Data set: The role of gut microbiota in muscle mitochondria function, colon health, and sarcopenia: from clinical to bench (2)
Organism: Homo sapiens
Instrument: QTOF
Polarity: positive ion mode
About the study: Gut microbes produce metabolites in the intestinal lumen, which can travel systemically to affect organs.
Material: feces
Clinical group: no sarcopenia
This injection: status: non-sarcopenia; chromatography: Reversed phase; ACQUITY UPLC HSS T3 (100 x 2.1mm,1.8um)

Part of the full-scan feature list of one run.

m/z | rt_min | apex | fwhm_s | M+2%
178.117 | 4.48 | 4.5e4 | 3 | -
473.300 | 4.48 | 2.5e4 | 2 | 3
259.136 | 4.48 | 2.4e4 | 3 | -
220.127 | 4.48 | 2.5e3 | 3 | -
275.109 | 4.48 | 2.3e3 | 4 | -
163.093 | 4.48 | 1.4e3 | 3 | -
162.087 | 4.48 | 1.1e3 | 4 | -
495.280 | 4.48 | 1.0e3 | 3 | -
177.110 | 4.49 | 2.2e4 | 4 | -
176.103 | 4.49 | 5.1e3 | 4 | -
236.147 | 4.49 | 4.8e3 | 3 | -
330.227 | 4.49 | 1.0e3 | 5 | -
312.217 | 4.57 | 3.4e4 | 3 | 2
310.202 | 4.61 | 2.8e3 | 11 | -
319.165 | 4.61 | 2.4e3 | 3 | -
151.096 | 4.61 | 1.2e3 | 4 | -
229.141 | 4.62 | 1.3e4 | 4 | -
207.159 | 4.62 | 1.1e4 | 4 | -
300.217 | 4.64 | 6.8e3 | 3 | -
251.164 | 4.67 | 2.5e3 | 3 | -
491.261 | 4.67 | 1.6e3 | 3 | -
205.060 | 4.69 | 1.9e3 | 2 | -
155.047 | 4.69 | 1.2e3 | 2 | -
183.078 | 4.70 | 2.3e3 | 2 | -
591.319 | 4.74 | 3.8e5 | 5 | 4
613.297 | 4.74 | 1.5e3 | 4 | -
319.165 | 4.75 | 1.9e3 | 3 | -
310.202 | 4.82 | 3.6e3 | 6 | -
621.327 | 4.84 | 4.7e3 | 6 | 6
300.217 | 4.86 | 1.1e3 | 7 | -
321.131 | 4.91 | 1.3e3 | 3 | -
263.128 | 4.92 | 1.3e3 | 3 | -
333.181 | 4.93 | 6.7e3 | 3 | -
387.189 | 4.93 | 3.1e3 | 3 | -
326.197 | 4.96 | 1.3e3 | 4 | -
195.138 | 4.96 | 1.0e3 | 38 | -
302.233 | 5.06 | 1.0e4 | 3 | -
307.096 | 5.15 | 7.9e4 | 3 | 2
329.077 | 5.15 | 5.1e3 | 3 | -
306.091 | 5.15 | 1.9e3 | 3 | -
